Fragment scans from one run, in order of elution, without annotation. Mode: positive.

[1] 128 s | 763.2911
121.066 0.464
145.061 0.068
147.082 0.230
153.019 0.133
158.072 0.074
186.090 0.170
188.107 0.093
204.104 0.106
206.118 0.528
214.081 0.152
222.113 0.183
232.099 0.371
233.099 0.086
234.114 0.167
250.106 0.212
382.150 1.000
383.158 0.127
401.107 0.069

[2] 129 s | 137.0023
70.008 0.063
76.995 0.030
77.936 0.030
77.986 0.198
85.970 0.027
86.003 0.191
86.992 0.522
95.009 1.000
95.998 0.338
97.006 0.100
100.981 0.030
102.948 0.031
104.014 0.276
106.998 0.066
109.019 0.043
116.006 0.314
116.992 0.032
120.961 0.035

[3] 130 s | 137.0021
77.967 0.067
77.987 0.352
80.013 0.057
86.003 0.293
86.992 0.909
87.024 0.055
87.036 0.059
87.932 0.107
95.008 1.000
95.999 0.646
102.003 0.056
104.014 0.458
107.992 0.060
108.012 0.211
109.986 0.053
116.006 0.340
120.966 0.085
125.011 0.088

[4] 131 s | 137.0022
76.999 0.064
77.988 0.291
78.044 0.056
78.997 0.061
79.017 0.030
81.067 0.072
86.003 0.122
86.994 0.485
87.929 0.091
93.061 0.036
95.009 1.000
95.998 0.615
102.946 0.046
104.013 0.287
105.046 0.076
105.067 0.034
116.006 0.064
118.948 0.028

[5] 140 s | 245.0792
78.995 0.251
97.008 0.132
123.006 0.239
139.001 0.177
141.016 0.532
141.985 0.129
142.076 0.128
143.011 0.123
143.985 0.103
151.977 0.181
157.009 1.000
159.007 0.112
166.995 0.565
185.007 0.541
186.007 0.140
186.138 0.150
227.068 0.109
245.079 0.880

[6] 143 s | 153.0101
78.994 0.248
79.022 0.126
90.948 0.098
97.007 1.000
101.015 0.151
108.988 0.248
109.999 0.070
110.020 0.461
111.015 0.089
111.993 0.064
115.014 0.137
118.016 0.161
122.973 0.096
123.006 0.237
132.012 0.160
140.980 0.290
141.017 0.210
150.960 0.069

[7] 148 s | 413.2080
101.949 0.114
122.096 0.118
140.107 0.161
168.102 0.575
174.094 0.190
186.093 0.174
187.100 0.277
197.085 0.107
197.975 0.123
202.089 0.256
215.984 0.182
232.097 0.313
244.095 0.339
246.116 0.510
248.130 0.129
258.115 0.544
259.111 0.101
413.207 1.000

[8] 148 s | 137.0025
69.986 0.044
71.010 0.049
76.999 0.119
77.989 0.194
86.002 0.356
86.993 0.757
88.001 0.043
95.010 1.000
95.033 0.044
95.999 0.881
97.005 0.046
100.940 0.059
102.951 0.041
104.013 0.483
108.010 0.042
109.008 0.036
116.006 0.286
125.013 0.043

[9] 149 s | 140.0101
69.951 0.093
78.998 0.440
80.995 0.157
88.038 0.167
89.990 0.121
90.979 0.136
90.996 0.126
97.009 1.000
99.005 0.919
101.996 0.214
106.955 0.111
108.971 0.098
110.011 0.353
117.013 0.228
124.966 0.322
125.001 0.209
125.956 0.094
137.937 0.106

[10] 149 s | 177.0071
76.998 0.063
86.003 0.339
86.994 0.179
87.992 0.096
95.009 1.000
96.006 0.231
97.006 0.097
104.014 0.375
105.013 0.073
106.999 0.028
108.008 0.039
108.994 0.051
116.006 0.283
117.004 0.244
118.001 0.093
125.011 0.111
126.011 0.060
147.006 0.093

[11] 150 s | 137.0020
76.996 0.076
77.988 0.268
78.990 0.099
86.002 0.355
86.095 0.088
86.993 1.000
87.990 0.089
89.995 0.059
95.009 0.748
95.999 0.941
97.003 0.099
101.994 0.043
104.013 0.583
107.000 0.091
108.013 0.081
116.005 0.300
120.963 0.087
125.009 0.106

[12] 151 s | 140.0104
78.975 0.162
78.997 0.962
79.020 0.298
88.993 0.277
90.981 0.112
96.000 0.196
96.991 0.135
97.009 0.758
99.002 0.510
101.991 0.495
110.011 0.211
117.015 0.132
122.984 0.302
123.978 0.145
124.966 1.000
124.999 0.088
125.972 0.138
131.997 0.162

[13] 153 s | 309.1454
70.026 0.078
74.928 0.111
91.052 0.083
105.044 0.089
116.988 0.077
125.024 0.760
135.042 0.112
140.052 0.076
152.944 0.227
153.055 0.296
163.075 0.077
170.955 0.325
188.966 0.276
195.002 0.091
195.101 1.000
212.128 0.179
248.969 0.144
309.148 0.080

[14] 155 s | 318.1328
84.959 0.329
102.970 0.160
120.984 0.034
145.057 0.036
159.083 0.029
162.975 0.176
170.098 0.089
180.984 0.419
195.103 0.069
197.012 0.033
198.995 0.219
240.120 0.064
240.982 0.093
254.068 0.030
260.121 0.034
300.124 0.385
301.125 0.079
318.133 1.000

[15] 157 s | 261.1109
95.952 0.034
105.046 0.038
106.925 0.044
115.061 0.068
119.005 0.034
124.937 0.049
130.960 0.040
141.979 0.037
146.048 0.036
157.963 0.041
161.113 0.036
191.084 0.047
201.080 0.036
214.070 0.060
222.994 0.036
229.084 0.809
231.117 0.046
261.109 1.000

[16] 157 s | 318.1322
84.959 1.000
102.971 0.233
120.983 0.100
131.053 0.063
134.985 0.140
152.990 0.100
155.064 0.071
162.975 0.370
180.986 0.737
198.994 0.392
199.998 0.061
201.105 0.065
233.077 0.056
240.102 0.069
240.985 0.135
245.029 0.076
300.119 0.264
318.129 0.455

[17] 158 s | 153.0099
72.939 0.252
78.996 0.278
79.020 0.377
88.965 0.305
97.008 1.000
100.005 0.170
101.015 0.422
102.916 0.174
104.996 0.180
108.988 0.362
110.018 0.561
118.016 0.321
123.009 0.902
132.011 0.170
139.002 0.396
140.980 0.273
141.016 0.426
141.979 0.171

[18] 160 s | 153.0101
78.996 0.274
88.991 0.076
90.976 0.193
97.010 1.000
101.016 0.305
104.951 0.142
104.995 0.090
108.988 0.418
109.010 0.156
110.018 0.271
114.005 0.156
123.009 0.644
127.002 0.115
137.921 0.086
139.001 0.396
140.978 0.089
141.016 0.904
141.986 0.079

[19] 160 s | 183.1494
70.959 0.247
72.081 0.208
72.936 0.163
88.967 0.271
90.949 0.367
108.957 0.156
114.986 0.399
115.972 0.158
115.985 0.222
116.909 0.308
117.974 0.157
122.996 0.145
123.991 0.675
126.980 0.198
134.919 1.000
144.990 0.207
152.931 0.638
170.944 0.158

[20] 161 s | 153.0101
78.996 0.419
87.909 0.110
88.990 0.148
97.007 1.000
101.014 0.306
104.956 0.126
109.012 0.209
110.021 0.185
122.969 0.182
123.009 0.675
125.003 0.122
137.927 0.200
138.090 0.226
138.999 0.310
140.976 0.159
140.994 0.202
141.014 0.378
141.988 0.136

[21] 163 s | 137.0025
76.996 0.044
77.988 0.327
80.011 0.038
86.006 0.150
86.055 0.060
86.925 0.048
86.993 0.916
87.999 0.111
95.009 1.000
95.999 0.877
97.007 0.123
100.901 0.038
103.959 0.046
104.016 0.729
105.013 0.105
107.992 0.107
109.989 0.037
116.006 0.108

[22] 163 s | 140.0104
78.998 0.410
80.993 0.122
86.989 0.184
97.007 1.000
99.005 0.510
106.978 0.297
108.120 0.181
110.013 0.172
115.023 0.150
117.007 0.123
122.017 0.106
122.945 0.223
122.967 0.080
124.963 0.845
124.987 0.121
125.960 0.123
127.953 0.081
135.968 0.178

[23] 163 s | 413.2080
106.069 0.079
215.983 0.089
234.089 0.112
249.124 0.115
261.119 0.089
264.141 0.166
277.174 0.148
278.179 0.087
291.150 0.107
294.141 0.109
307.178 0.176
310.146 0.105
336.175 0.078
354.171 0.152
365.191 0.115
366.194 0.257
396.204 0.165
413.209 1.000

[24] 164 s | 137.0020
69.986 0.031
76.999 0.044
77.988 0.192
85.977 0.033
86.004 0.327
86.992 1.000
87.929 0.046
87.997 0.106
95.010 0.836
95.999 0.683
96.983 0.030
97.005 0.028
102.952 0.067
104.014 0.358
108.012 0.097
116.008 0.281
117.001 0.059
125.008 0.097

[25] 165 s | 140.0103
78.996 0.396
80.992 0.280
90.982 0.047
93.977 0.106
97.006 1.000
99.001 0.519
99.982 0.214
101.992 0.405
104.957 0.111
107.003 0.229
110.010 0.205
124.962 0.616
125.972 0.113

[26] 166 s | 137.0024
71.008 0.082
77.987 0.460
86.003 0.310
86.994 0.878
87.998 0.076
88.984 0.043
91.977 0.050
92.992 0.061
95.009 1.000
95.999 0.897
96.999 0.173
99.006 0.096
102.956 0.045
104.015 0.575
105.002 0.047
116.007 0.215
118.001 0.055
125.014 0.137

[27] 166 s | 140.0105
78.964 0.239
78.994 0.513
88.997 0.351
90.987 0.226
96.001 0.164
97.006 0.593
97.994 0.287
99.003 1.000
101.001 0.375
101.989 0.552
103.014 0.443
106.956 0.226
108.997 0.371
117.015 0.571
118.998 0.243
124.957 0.206
125.964 0.165
134.962 0.251

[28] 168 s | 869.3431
102.056 0.028
125.024 0.236
146.045 0.406
153.055 0.056
191.082 0.158
195.102 0.398
196.103 0.059
291.099 0.168
319.096 0.110
340.139 0.037
419.111 0.042
530.216 0.227
531.216 0.097
630.227 0.053
631.234 0.037
658.230 0.121
659.226 0.080
869.350 1.000

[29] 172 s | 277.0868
76.998 0.259
79.020 0.314
81.070 0.232
86.003 0.250
95.008 1.000
104.014 0.303
116.007 0.477
125.009 0.551
134.980 0.255
146.007 0.246
157.023 0.175
169.017 0.258
171.035 0.186
187.029 0.227
193.004 0.296
205.041 0.265
234.996 0.306
253.004 0.321

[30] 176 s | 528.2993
119.086 0.476
199.113 0.190
209.133 0.537
218.156 0.370
223.148 0.348
230.156 0.221
251.145 0.485
269.153 0.296
276.161 0.261
336.232 0.228
346.216 0.190
364.227 0.759
382.240 1.000
383.241 0.219
400.253 0.350
414.267 0.694
415.269 0.188
432.275 0.808

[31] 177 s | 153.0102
74.928 0.177
78.997 0.219
91.994 0.156
92.980 0.149
97.008 1.000
104.994 0.293
109.012 0.154
110.021 0.310
114.003 0.243
116.024 0.138
118.014 0.162
120.922 0.136
123.008 0.186
126.999 0.135
138.998 0.125
140.981 0.429
141.019 0.396
141.987 0.173

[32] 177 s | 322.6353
81.068 0.940
131.063 1.000
143.004 0.614
144.093 0.745
145.920 0.500
150.951 0.603
159.002 0.815
169.955 0.685
184.109 0.543
184.970 0.685
190.063 0.508
196.076 0.519
199.148 0.527
207.915 0.508
238.107 0.584
262.115 0.538
284.130 0.495
310.147 0.606

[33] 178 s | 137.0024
69.985 0.064
71.006 0.049
73.979 0.051
77.000 0.063
77.987 0.271
80.015 0.051
86.003 0.315
86.993 0.456
87.927 0.077
87.997 0.090
88.992 0.049
95.009 1.000
95.999 0.910
97.005 0.062
102.950 0.060
104.016 0.396
116.005 0.203
125.012 0.124

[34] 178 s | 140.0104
80.048 0.104
80.992 0.100
97.008 1.000
97.996 0.221
99.005 0.786
104.994 0.124
111.024 0.156
113.017 0.102
117.013 0.089
118.996 0.289
120.993 0.078
122.966 0.128
123.977 0.132
124.966 0.211
125.973 0.064
128.996 0.072

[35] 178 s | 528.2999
157.097 0.374
159.084 0.417
197.096 0.433
199.109 0.369
209.104 0.353
209.130 0.537
210.139 0.462
218.158 0.445
223.145 0.377
227.146 0.366
251.142 0.558
252.140 0.345
330.242 0.340
364.225 0.915
382.237 0.940
400.250 0.633
414.262 1.000
432.277 0.937

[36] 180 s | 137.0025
71.007 0.081
77.988 0.589
80.011 0.076
86.005 0.509
86.993 0.940
87.927 0.062
89.977 0.074
94.894 0.123
94.990 0.182
95.008 0.931
95.999 1.000
97.003 0.182
99.005 0.062
100.983 0.064
104.014 0.451
106.993 0.064
116.004 0.142
120.960 0.065

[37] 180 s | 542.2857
110.098 0.113
119.087 0.082
125.026 0.257
133.101 0.094
138.092 0.429
166.084 0.080
181.104 0.077
186.090 0.174
195.103 1.000
196.107 0.158
251.142 0.087
278.136 0.392
331.166 0.096
364.227 0.132
416.243 0.110
428.223 0.074
430.261 0.198
448.274 0.298

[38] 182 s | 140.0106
78.995 0.147
80.992 0.096
96.082 0.053
97.008 0.481
99.003 1.000
101.993 0.189
102.991 0.100
109.978 0.179
110.006 0.124
110.993 0.047
117.013 0.208
119.017 0.080
124.941 0.111
124.964 0.859
125.001 0.149
135.966 0.168
136.965 0.046

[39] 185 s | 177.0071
76.998 0.108
77.987 0.045
86.004 0.235
86.997 0.119
87.994 0.063
95.009 1.000
96.006 0.309
97.002 0.125
104.014 0.513
105.013 0.149
108.994 0.082
116.006 0.258
117.004 0.156
117.999 0.070
118.997 0.040
125.010 0.072
126.009 0.108
147.007 0.070

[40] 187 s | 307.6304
74.932 0.765
105.061 0.181
119.085 0.130
120.089 0.157
137.920 0.255
152.943 0.460
170.958 0.457
179.061 0.137
188.964 1.000
189.093 0.195
214.081 0.145
230.962 0.165
232.088 0.198
246.932 0.168
248.938 0.192
256.090 0.406
270.101 0.143
287.835 0.139

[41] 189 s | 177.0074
76.996 0.050
77.990 0.072
86.003 0.250
86.997 0.105
87.994 0.055
95.009 1.000
96.005 0.227
97.005 0.110
104.015 0.510
105.012 0.101
108.997 0.035
116.007 0.229
117.003 0.134
118.000 0.058
125.012 0.138
126.009 0.056
146.009 0.059
147.007 0.083

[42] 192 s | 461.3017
104.083 0.107
138.091 0.101
140.102 0.183
147.120 0.101
152.104 0.097
166.085 1.000
180.098 0.136
209.126 0.104
210.106 0.220
222.129 0.099
243.016 0.097
245.159 0.131
296.172 0.097
296.229 0.199
299.042 0.117
354.243 0.106
371.157 0.097
461.303 0.812

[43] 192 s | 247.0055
90.903 0.090
108.913 0.089
125.001 0.200
125.973 0.066
136.030 0.051
140.995 0.113
143.012 0.270
143.984 0.178
153.893 0.176
158.043 0.054
159.007 1.000
168.918 0.193
168.989 0.164
171.903 0.299
173.902 0.059
186.928 0.506
187.002 0.519
189.915 0.084

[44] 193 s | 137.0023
77.987 0.201
78.010 0.033
85.987 0.031
86.004 0.183
86.992 0.509
87.998 0.051
95.010 1.000
95.999 0.620
97.000 0.042
99.007 0.038
100.989 0.046
104.015 0.434
107.002 0.037
108.012 0.112
116.006 0.186
116.997 0.075
118.942 0.030
125.012 0.075

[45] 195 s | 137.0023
76.998 0.077
77.870 0.039
86.005 0.329
86.991 0.488
87.928 0.066
87.998 0.052
95.009 0.845
95.907 0.053
95.999 1.000
97.003 0.105
104.016 0.574
104.949 0.037
105.014 0.045
108.009 0.057
108.992 0.050
116.005 0.225
118.945 0.047
125.009 0.292

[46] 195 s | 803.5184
154.027 0.080
157.099 0.092
166.086 0.097
171.116 0.057
179.140 0.070
182.117 0.061
187.110 0.063
203.136 0.074
213.128 0.117
270.186 0.103
284.199 0.069
366.247 0.262
384.256 0.491
385.254 0.108
402.264 1.000
403.273 0.161
404.263 0.065
453.162 0.061

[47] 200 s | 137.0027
76.996 0.086
77.987 0.205
80.012 0.080
86.002 0.248
86.993 0.780
87.999 0.067
94.866 0.073
95.010 1.000
95.999 0.625
96.999 0.092
103.993 0.046
104.016 0.533
105.017 0.077
109.986 0.053
116.006 0.213
116.972 0.040
125.011 0.096
126.013 0.047

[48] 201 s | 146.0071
70.956 0.477
73.936 0.278
77.039 0.348
77.990 0.257
86.002 0.515
86.996 0.282
88.966 0.287
94.988 0.265
95.009 1.000
96.000 0.490
104.013 0.499
116.909 0.274
117.898 0.237
118.907 0.327
118.928 0.249
125.012 0.232
125.987 0.222
134.920 0.288

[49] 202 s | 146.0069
72.936 0.410
77.985 0.456
86.991 0.149
95.008 1.000
95.994 0.384
96.123 0.148
99.006 0.211
100.931 0.168
104.014 0.385
106.981 0.143
108.923 0.141
108.962 0.294
116.073 0.155
116.921 0.150
116.997 0.148
125.013 0.133
134.919 0.158
136.906 0.147

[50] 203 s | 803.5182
138.092 0.064
145.102 0.038
166.087 0.136
179.144 0.042
203.142 0.041
213.127 0.050
270.183 0.035
271.173 0.033
284.201 0.036
300.197 0.062
324.232 0.041
342.241 0.033
366.240 0.141
367.248 0.053
384.255 0.610
385.257 0.136
402.265 1.000
403.269 0.212

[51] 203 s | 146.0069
70.955 0.176
72.989 0.076
86.096 0.096
86.993 0.539
90.948 0.129
91.945 0.096
95.007 1.000
95.999 0.288
97.004 0.184
102.961 0.091
104.015 0.190
105.002 0.134
114.988 0.103
116.972 0.120
130.916 0.103
134.921 0.226
136.919 0.088
137.929 0.099

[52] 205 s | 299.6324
93.064 0.237
105.070 0.181
147.119 0.155
152.986 0.180
154.963 0.140
182.014 0.195
214.036 0.182
214.077 0.275
221.040 0.143
226.055 0.164
227.009 0.340
231.040 0.137
232.085 1.000
238.076 0.643
239.931 0.209
256.089 0.420
274.093 0.310
276.087 0.151

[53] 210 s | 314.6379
91.055 0.497
93.070 0.435
105.072 0.716
119.086 0.892
133.106 0.555
135.114 0.853
161.135 0.710
166.087 0.556
212.017 0.626
221.111 0.465
226.073 0.428
230.036 0.356
238.036 0.444
256.088 0.389
258.062 0.445
280.085 1.000
298.094 0.868
306.103 0.351

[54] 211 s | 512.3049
96.045 0.207
107.085 0.075
138.091 0.658
161.133 0.067
166.087 0.385
206.118 1.000
207.120 0.090
224.127 0.072
314.178 0.166
348.234 0.141
366.244 0.150
380.258 0.084
384.256 0.548
385.260 0.124
398.270 0.104
416.280 0.345
417.285 0.104
434.293 0.078

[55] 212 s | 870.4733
424.250 0.017
437.195 1.000
438.199 0.235
438.264 0.012
439.200 0.026
455.168 0.010
456.273 0.496
457.275 0.108
458.280 0.012

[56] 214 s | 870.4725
154.972 0.015
161.095 0.014
172.998 0.028
174.094 0.014
203.140 0.020
229.169 0.013
246.107 0.020
317.173 0.027
344.216 0.014
425.249 0.015
428.273 0.023
437.196 1.000
438.197 0.291
439.201 0.019
454.266 0.013
456.274 0.513
457.279 0.124
662.770 0.015

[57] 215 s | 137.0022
76.999 0.101
77.988 0.270
85.989 0.050
86.004 0.119
86.992 0.718
87.998 0.075
93.050 0.076
95.009 1.000
95.107 0.063
95.999 0.659
97.000 0.094
102.957 0.049
103.985 0.072
104.017 0.752
106.998 0.068
112.934 0.059
125.007 0.081
134.915 0.061

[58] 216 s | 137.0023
74.961 0.078
77.988 0.344
79.008 0.084
86.002 0.367
86.990 0.990
87.927 0.075
95.008 0.847
95.998 1.000
97.001 0.246
99.092 0.078
104.014 0.624
105.008 0.104
107.005 0.128
108.010 0.065
116.005 0.625
116.997 0.088
120.967 0.098
125.011 0.068

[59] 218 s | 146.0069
71.929 0.106
72.938 0.205
74.013 0.125
77.986 0.182
86.005 0.306
86.992 0.432
87.887 0.076
88.933 0.094
88.969 0.070
90.948 0.194
95.008 1.000
95.997 0.654
97.005 0.177
104.015 0.274
116.006 0.140
116.903 0.146
117.975 0.096
135.921 0.091

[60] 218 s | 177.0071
86.003 0.292
86.994 0.104
87.991 0.052
91.056 0.052
95.009 1.000
96.006 0.361
96.997 0.106
104.015 0.543
105.012 0.120
107.998 0.056
108.011 0.061
108.996 0.057
116.005 0.198
117.002 0.246
118.001 0.113
118.996 0.073
125.010 0.135
147.007 0.084

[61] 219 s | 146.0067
70.957 0.072
77.986 0.254
86.002 0.359
86.993 0.355
90.907 0.064
90.947 0.105
95.009 1.000
95.117 0.078
95.999 0.366
97.002 0.096
99.003 0.065
100.914 0.080
100.946 0.136
104.016 0.328
108.954 0.054
117.059 0.070
117.911 0.080
134.921 0.149

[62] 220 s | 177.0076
77.989 0.063
86.002 0.248
86.992 0.134
87.001 0.129
87.996 0.124
91.054 0.067
95.009 1.000
96.005 0.235
96.999 0.091
104.013 0.620
105.013 0.201
108.994 0.096
116.005 0.312
117.003 0.200
117.998 0.064
125.011 0.115
126.011 0.115
146.008 0.080

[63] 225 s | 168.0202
78.012 0.142
79.004 0.148
88.012 0.186
91.982 0.153
99.015 0.123
100.001 0.767
100.990 0.163
101.003 0.342
101.998 0.963
103.000 0.202
108.017 1.000
109.009 0.456
110.004 0.173
110.037 0.127
111.004 0.192
122.016 0.109
138.018 0.438
152.002 0.120

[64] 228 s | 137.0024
77.000 0.048
77.988 0.422
78.991 0.099
80.013 0.070
85.876 0.069
86.002 0.340
86.991 0.638
87.926 0.127
87.998 0.208
95.009 1.000
95.999 0.817
104.015 0.531
106.997 0.062
109.989 0.051
116.007 0.308
116.993 0.047
118.993 0.054
125.010 0.083

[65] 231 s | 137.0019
77.953 0.065
77.988 0.349
86.001 0.148
86.072 0.059
86.991 0.565
87.928 0.114
87.999 0.077
94.925 0.055
95.008 1.000
95.997 0.430
104.012 0.255
105.012 0.065
108.007 0.146
109.010 0.062
116.005 0.417
118.944 0.054

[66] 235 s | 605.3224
96.044 0.150
107.085 0.075
133.102 0.059
138.092 0.766
158.060 0.060
166.087 0.224
167.090 0.067
176.072 0.098
178.123 0.091
179.146 0.111
184.075 0.059
206.119 1.000
207.121 0.097
314.172 0.060
366.240 0.112
367.248 0.088
384.250 0.148
605.326 0.209

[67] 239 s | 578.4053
85.031 0.032
121.065 0.368
135.088 0.034
150.090 0.033
162.090 0.027
174.092 0.028
176.105 0.091
186.094 0.063
203.096 0.058
385.339 0.033
386.340 0.053
410.345 0.064
428.356 0.418
429.355 0.125
430.369 0.137
446.365 0.492
447.376 0.102
578.409 1.000

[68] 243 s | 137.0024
76.997 0.150
77.986 0.095
80.996 0.095
81.993 0.096
86.003 0.056
86.994 0.488
87.084 0.071
87.927 0.076
88.939 0.070
92.945 0.094
95.009 0.622
96.000 0.873
97.003 0.250
104.015 1.000
106.997 0.073
108.020 0.126
116.003 0.221
120.964 0.180

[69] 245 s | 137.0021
70.981 0.129
77.987 0.124
78.995 0.100
85.999 0.336
86.948 0.081
86.993 1.000
87.996 0.250
95.010 0.753
95.998 0.623
102.951 0.115
104.015 0.100
112.109 0.079
116.012 0.156
116.998 0.225
118.945 0.061

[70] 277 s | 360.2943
79.020 1.000
81.015 0.095
83.084 0.112
97.100 0.075
105.038 0.056
111.078 0.049
121.100 0.078
123.117 0.081
125.097 0.048
125.133 0.052
155.955 0.170
212.199 0.059
247.241 0.117
261.007 0.048
265.251 0.243
282.279 0.621
283.282 0.084
300.882 0.197

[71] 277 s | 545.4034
95.087 0.039
107.037 0.013
107.087 0.011
119.087 0.141
129.061 0.017
135.081 0.015
147.114 0.022
152.956 0.015
159.077 0.013
191.179 0.021
235.142 0.012
258.982 0.014
369.353 0.012
450.269 0.012
528.481 0.032
529.391 0.013
529.476 0.017
545.406 1.000

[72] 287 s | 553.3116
223.065 0.098
225.042 0.288
251.048 1.000
252.051 0.153
281.045 0.054
283.038 0.061
285.009 0.093
299.061 0.139
300.065 0.075
307.112 0.493
308.114 0.090
355.069 0.211
363.174 0.856
364.178 0.190
419.238 0.639
420.243 0.140
475.298 0.270
476.302 0.080

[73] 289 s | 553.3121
79.021 0.027
91.054 0.026
147.117 0.080
225.045 0.028
251.046 1.000
252.051 0.126
269.058 0.027
299.059 0.031
307.110 0.558
308.111 0.099
309.116 0.019
363.173 0.789
364.178 0.159
419.237 0.513
420.237 0.109
475.252 0.018
475.300 0.350
476.298 0.066

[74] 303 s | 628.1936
73.047 0.147
91.058 0.326
167.054 0.156
223.065 0.503
225.044 0.802
226.042 0.145
283.033 0.133
285.008 0.478
297.079 0.139
299.062 0.783
300.064 0.283
355.071 1.000
356.070 0.286
359.032 0.213
371.103 0.476
372.101 0.215
429.088 0.180
445.123 0.130

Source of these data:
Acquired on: Maxis II HD Bruker q-TOF
Study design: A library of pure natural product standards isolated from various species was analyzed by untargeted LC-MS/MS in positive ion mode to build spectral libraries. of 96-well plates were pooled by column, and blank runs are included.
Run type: standard
Title: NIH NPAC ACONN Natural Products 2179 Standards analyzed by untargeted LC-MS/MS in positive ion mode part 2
